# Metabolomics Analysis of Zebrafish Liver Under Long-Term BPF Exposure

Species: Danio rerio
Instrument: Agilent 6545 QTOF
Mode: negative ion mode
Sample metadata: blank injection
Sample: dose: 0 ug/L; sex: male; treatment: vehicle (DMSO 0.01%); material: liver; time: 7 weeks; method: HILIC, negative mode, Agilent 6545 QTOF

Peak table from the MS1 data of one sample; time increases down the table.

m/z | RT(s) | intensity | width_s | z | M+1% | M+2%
125.9 | 245 | 3.7e2 | 6 | - | - | -
215.1 | 245 | 3.5e2 | 56 | - | - | -
202.1 | 248 | 3.2e2 | 6 | - | - | -
143.1 | 249 | 3.8e2 | 30 | - | - | -
545.3 | 250 | 3.9e2 | 6 | - | - | -
478.2 | 251 | 2.6e2 | 5 | - | - | -
140.1 | 253 | 2.9e2 | 20 | - | - | -
208.9 | 255 | 3.8e2 | 10 | - | - | -
87.0 | 255 | 3.2e2 | 12 | - | - | -
311.2 | 256 | 3.5e2 | 22 | - | - | -
272.9 | 256 | 2.8e2 | 5 | - | - | -
229.1 | 257 | 3.9e2 | 7 | - | - | -
105.9 | 260 | 3.5e2 | 28 | - | - | -
258.9 | 262 | 3.4e2 | 14 | - | - | -
157.1 | 262 | 3.2e2 | 20 | - | - | -
141.0 | 264 | 3.9e2 | 16 | - | - | -
232.9 | 265 | 3.6e2 | 15 | - | - | -
256.1 | 268 | 3.8e2 | 24 | - | - | -
328.0 | 268 | 3.3e2 | 4 | - | - | -
206.1 | 269 | 3.2e2 | 4 | - | - | -
153.0 | 272 | 3.7e2 | 5 | - | - | -
322.1 | 274 | 3.7e2 | 4 | - | - | -
323.0 | 278 | 3.8e2 | 4 | - | - | -
89.0 | 278 | 3.7e2 | 12 | - | - | -
229.1 | 278 | 3.6e2 | 5 | - | - | -
101.0 | 278 | 3.6e2 | 36 | - | - | -
157.1 | 278 | 3.2e2 | 5 | - | - | -
173.0 | 278 | 3.2e2 | 5 | - | - | -
311.1 | 278 | 3.0e2 | 4 | - | - | -
101.0 | 279 | 3.3e2 | 11 | - | - | -
140.1 | 280 | 3.3e2 | 8 | - | - | -
140.9 | 284 | 3.9e2 | 5 | - | - | -
157.1 | 287 | 3.7e2 | 49 | - | - | -
258.9 | 287 | 3.5e2 | 19 | - | - | -
87.0 | 287 | 3.3e2 | 12 | - | - | -
293.1 | 287 | 3.1e2 | 6 | - | - | -
155.0 | 288 | 3.7e2 | 11 | - | - | -
311.0 | 289 | 3.9e2 | 7 | - | - | -
105.9 | 290 | 3.1e2 | 4 | - | - | -
87.0 | 292 | 4.0e2 | 26 | - | - | -
